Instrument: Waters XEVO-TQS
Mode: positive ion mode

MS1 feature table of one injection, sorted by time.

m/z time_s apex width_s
250.227 337 3.0e7 10
250.034 337 2.9e7 8
250.291 337 2.8e7 6
249.970 337 2.7e7 14
249.906 337 2.7e7 10
250.355 337 2.7e7 10
249.842 337 2.6e7 6
250.483 337 2.5e7 8
250.419 337 2.5e7 10
227.687 337 2.5e7 8
228.583 337 2.0e7 8
249.778 337 2.0e7 12
249.714 337 1.9e7 12
249.650 337 1.6e7 6
250.547 337 1.5e7 8
228.647 337 1.4e7 6
227.623 337 1.2e7 6
250.611 337 1.1e7 8
272.382 337 9.8e6 6
272.126 337 9.6e6 8
272.190 337 9.5e6 10
178.124 337 9.2e6 112
229.352 337 9.0e6 12
272.318 337 8.9e6 8
272.446 337 8.8e6 6
228.903 337 8.4e6 8
272.254 337 8.4e6 8
271.997 337 8.2e6 8
271.869 337 8.1e6 8
229.288 337 7.9e6 10
229.032 337 7.9e6 12
177.867 337 7.9e6 98
178.316 337 7.8e6 114
272.061 337 7.7e6 8
229.224 337 6.3e6 10
227.559 337 4.2e6 29
221.732 337 3.7e6 22
118.120 337 3.5e6 14
177.996 340 9.6e6 114
177.675 340 7.0e6 73
73.867 340 5.6e6 88
278.465 340 5.5e6 92
193.876 340 5.5e6 59
217.313 340 4.6e6 39
217.377 340 4.5e6 24
199.191 340 4.4e6 77
170.631 340 3.9e6 18
278.529 342 1.8e7 228
279.617 342 1.4e7 263
177.931 342 9.4e6 110
74.379 342 3.3e6 16
264.826 344 7.3e6 8
73.675 344 5.2e6 31
160.962 344 4.0e6 16
128.814 344 3.8e6 18
280.065 346 1.0e7 147
222.116 346 5.6e6 90
74.187 346 5.2e6 114
216.929 346 4.8e6 80
221.860 346 4.1e6 98
150.203 346 3.9e6 10
69.128 346 3.7e6 16
177.035 346 2.9e6 12
170.951 348 7.0e6 59
74.251 348 5.4e6 82
87.892 348 5.3e6 24
371.179 348 4.9e6 22
88.277 348 4.0e6 16
198.871 348 3.5e6 16
99.996 350 1.1e7 90
99.676 350 8.0e6 63
99.548 350 5.6e6 29
74.315 350 5.4e6 69
194.133 350 5.4e6 67
216.865 350 5.0e6 51
381.039 350 4.8e6 12
87.764 350 4.0e6 14
150.011 350 3.4e6 14
56.063 350 3.0e6 12
329.625 352 2.3e7 8
329.689 352 1.9e7 8
100.060 352 1.1e7 55
330.521 352 7.9e6 8
330.329 352 7.5e6 10
73.995 352 5.5e6 61
195.157 352 3.7e6 18
371.115 352 3.5e6 16
217.441 352 3.0e6 18
100.316 354 8.7e6 102
217.057 354 5.9e6 24
74.123 354 5.7e6 96
170.695 354 5.3e6 24
217.121 354 5.0e6 57
87.956 354 3.7e6 20
150.139 354 3.6e6 20
199.384 354 3.4e6 18
172.104 356 1.0e7 14
172.232 356 8.4e6 10
73.931 356 6.3e6 110
73.739 356 5.6e6 33
170.759 356 4.3e6 27
371.371 356 3.8e6 18
239.085 356 3.7e6 33
99.868 358 1.0e7 84
100.252 358 8.9e6 84
99.612 358 5.9e6 77
217.249 358 5.5e6 22
216.993 358 4.9e6 24
182.350 358 4.3e6 24
280.578 358 4.1e6 126
100.380 360 6.3e6 88
182.414 360 5.1e6 77
392.884 360 4.8e6 27
238.893 360 4.2e6 10
234.218 362 2.2e7 18
213.727 362 1.7e7 12
235.371 362 1.1e7 16
99.804 362 9.7e6 90
237.804 362 8.3e6 16
238.124 362 7.3e6 18
393.140 362 7.0e6 33
330.905 362 6.6e6 22
236.459 362 6.4e6 20
238.060 362 6.2e6 18
359.846 362 6.1e6 33
237.548 362 5.3e6 16
237.420 362 4.9e6 8
370.987 362 3.6e6 14
362.663 362 3.5e6 14
233.962 364 3.4e7 18
235.755 364 3.4e7 18
233.770 364 3.3e7 18
235.883 364 3.3e7 18
235.819 364 3.3e7 18
233.834 364 3.2e7 18
235.947 364 3.1e7 18
236.011 364 3.0e7 18
233.898 364 3.0e7 18
233.706 364 2.9e7 18
233.642 364 2.9e7 16
234.154 364 2.8e7 18
233.578 364 2.8e7 16
235.691 364 2.8e7 18
236.075 364 2.8e7 18
236.139 364 2.7e7 20
234.090 364 2.7e7 18
236.203 364 2.5e7 18
233.514 364 2.4e7 16
235.563 364 2.2e7 18
233.450 364 2.1e7 18
234.282 364 2.0e7 16
235.435 364 1.9e7 14
233.386 364 1.3e7 16
236.331 364 1.3e7 16
234.346 364 1.3e7 14
99.932 364 9.2e6 110
99.740 364 9.1e6 39
237.740 364 7.9e6 14
252.019 364 7.8e6 12
359.910 364 7.0e6 27
237.676 364 6.9e6 12
280.450 364 6.4e6 84
252.147 364 5.8e6 14
236.523 364 5.4e6 14
178.444 364 5.4e6 137
363.112 364 5.1e6 18
253.876 364 5.0e6 16
235.179 364 4.8e6 16
235.307 364 4.4e6 14
362.791 364 3.5e6 14
235.627 366 2.5e7 18
235.499 366 2.4e7 18
100.188 366 1.1e7 88
236.395 366 9.7e6 18
237.932 366 9.0e6 12
237.996 366 8.0e6 22
360.230 366 6.7e6 18
252.083 366 6.0e6 12
330.777 366 5.8e6 18
362.984 366 5.7e6 20
362.151 366 5.6e6 12
237.484 366 5.4e6 10
361.639 366 4.7e6 24
363.048 366 4.5e6 27
362.919 366 3.9e6 27
236.267 368 1.8e7 16
251.955 368 6.5e6 27
234.026 370 3.2e7 18
266.042 370 2.8e7 12
265.786 370 2.7e7 12
265.594 370 2.5e7 10
267.835 370 2.3e7 14
265.914 370 2.3e7 12
267.771 370 2.3e7 12
265.530 370 2.2e7 10
267.963 370 2.2e7 14
267.643 370 2.2e7 10
265.466 370 2.2e7 10
268.156 370 2.0e7 10
265.658 370 2.0e7 10
268.091 370 1.9e7 12
266.171 370 1.9e7 12
265.402 370 1.8e7 10
268.028 370 1.8e7 12
267.515 370 1.7e7 10
268.220 370 1.6e7 10
150.908 370 1.5e7 8
266.235 370 1.4e7 10
151.164 370 1.3e7 8
267.387 370 1.3e7 12
150.972 370 1.2e7 8
265.338 370 1.2e7 12
150.780 370 1.1e7 8
100.124 370 1.1e7 98
360.102 370 8.4e6 22
265.722 372 2.5e7 10
265.850 372 2.4e7 12
265.978 372 2.4e7 12
267.707 372 2.3e7 10
267.899 372 2.3e7 12
266.107 372 2.0e7 12
267.451 372 1.8e7 10
267.579 372 1.7e7 10
147.770 372 1.2e7 8
268.284 372 1.1e7 12
126.317 374 8.6e7 16
256.117 374 8.4e7 12
256.182 374 7.7e7 14
125.484 374 7.6e7 16
255.541 374 7.4e7 14
97.883 374 6.3e7 14
166.469 374 6.2e7 18
139.061 374 6.2e7 16
97.947 374 6.1e7 16
98.075 374 6.0e7 14
167.429 374 5.6e7 16
139.125 374 5.6e7 16
139.189 374 5.6e7 16
138.804 374 5.6e7 16
138.933 374 5.5e7 16
97.819 374 5.5e7 16
98.139 374 5.5e7 16
97.755 374 5.4e7 16
98.011 374 5.4e7 16
138.869 374 5.2e7 16
138.997 374 5.1e7 18
97.691 374 5.0e7 8
139.253 374 5.0e7 8
138.740 374 5.0e7 16
97.627 374 4.8e7 8
255.413 374 4.8e7 14
126.381 374 4.7e7 8
138.676 374 4.6e7 16
98.267 374 4.4e7 16
139.317 374 4.4e7 8
138.612 374 4.1e7 8
147.450 374 3.5e7 12
97.499 374 3.3e7 8
138.548 374 3.2e7 8
98.331 374 3.0e7 8
167.493 374 3.0e7 6
139.381 374 2.8e7 8
146.169 374 2.7e7 12
145.849 374 2.6e7 14
227.879 374 2.5e7 6
145.593 374 2.4e7 10
145.785 374 2.4e7 12
146.233 374 2.4e7 12
328.856 376 8.6e7 14
255.733 376 8.4e7 12
328.792 376 8.0e7 16
329.048 376 7.9e7 16
255.669 376 7.8e7 14
329.177 376 7.7e7 14
255.605 376 7.6e7 14
329.241 376 7.4e7 14
328.664 376 7.2e7 14
256.246 376 6.8e7 14
328.600 376 6.7e7 14
329.305 376 6.6e7 14
328.536 376 6.4e7 14
327.448 376 6.1e7 14
329.369 376 6.0e7 14
255.477 376 5.9e7 14
326.423 376 5.5e7 8
256.310 376 5.3e7 14
328.472 376 5.1e7 14
432.772 380 8.5e7 12
611.716 380 7.4e7 16
432.708 382 7.5e7 12
433.477 382 7.0e7 12
145.465 388 7.7e7 31
144.376 388 6.4e7 29
147.450 391 3.8e7 14
267.963 391 3.6e7 8
145.849 391 3.4e7 10
265.786 391 3.3e7 8
265.722 391 3.3e7 8
146.169 391 3.2e7 10
267.899 391 3.2e7 8
265.978 391 3.1e7 8
267.707 391 3.1e7 8
265.914 391 3.1e7 8
265.850 391 3.1e7 8
146.041 391 3.0e7 10
145.657 391 2.9e7 10
267.835 391 2.9e7 8
265.658 391 2.9e7 8
266.042 391 2.9e7 8
145.721 391 2.9e7 10
146.233 391 2.9e7 10
265.594 391 2.8e7 8
268.028 391 2.8e7 8
268.091 391 2.7e7 8
265.466 391 2.7e7 8
267.771 391 2.7e7 8
266.107 391 2.5e7 8
265.530 391 2.4e7 8
146.297 391 2.3e7 10
268.156 391 2.3e7 8
267.643 391 2.3e7 8
266.171 391 2.3e7 8
267.451 391 1.9e7 8
139.957 391 1.4e7 18
278.529 393 1.5e7 27
446.858 395 5.8e7 12
446.730 395 5.0e7 12
446.666 395 4.5e7 12
488.089 395 2.5e7 10
147.962 399 5.6e7 14
147.898 399 5.5e7 16
148.026 399 5.4e7 12
148.090 399 5.3e7 16
147.706 399 5.1e7 16
147.770 399 4.9e7 18
147.834 399 4.7e7 16
147.642 399 4.5e7 14
147.514 399 3.2e7 22
659.091 401 8.3e7 10
654.353 401 8.3e7 10
658.387 401 8.3e7 10
658.131 401 7.7e7 10
658.067 401 7.7e7 10
658.259 401 7.3e7 10
659.155 401 7.2e7 10
658.323 401 6.9e7 10
659.219 401 6.7e7 10
363.432 401 6.7e7 14
658.195 401 6.5e7 10
659.283 401 5.8e7 10
363.496 401 5.3e7 14
659.475 401 4.2e7 10
363.560 401 3.6e7 12
363.624 401 3.1e7 14
363.944 401 2.6e7 12
364.008 401 2.5e7 12
364.136 401 2.4e7 14
363.816 401 2.4e7 12
363.688 401 2.4e7 18
363.752 401 2.2e7 14
358.245 401 2.1e7 20
279.425 401 2.1e7 33
363.880 401 2.1e7 16
364.200 401 2.1e7 12
364.072 401 2.0e7 14
364.264 401 2.0e7 12
364.392 401 1.8e7 10
364.328 401 1.8e7 14
364.520 401 1.4e7 8
364.456 401 1.4e7 16
251.699 405 3.7e7 20
182.862 405 1.5e7 27
279.617 405 1.1e7 18
279.169 407 2.9e7 35
182.926 407 1.2e7 27
491.291 407 1.1e7 10
182.606 407 1.0e7 14
279.297 409 2.8e7 33
279.553 409 1.2e7 27
278.593 411 2.1e7 33
183.054 411 1.3e7 27
182.670 411 1.2e7 20
251.763 413 4.4e7 20
251.891 413 4.3e7 20
252.019 413 4.2e7 22
252.083 413 4.1e7 20
251.955 413 4.0e7 20
251.635 413 3.9e7 20
251.827 413 3.8e7 20
252.212 413 3.8e7 20
278.913 413 3.5e7 35
252.276 413 3.2e7 20
251.571 413 3.2e7 20
278.977 413 3.2e7 35
279.105 413 3.1e7 35
279.233 413 2.9e7 35
278.721 413 2.9e7 33
278.785 413 2.7e7 35
251.507 413 2.6e7 20
253.940 413 2.5e7 20
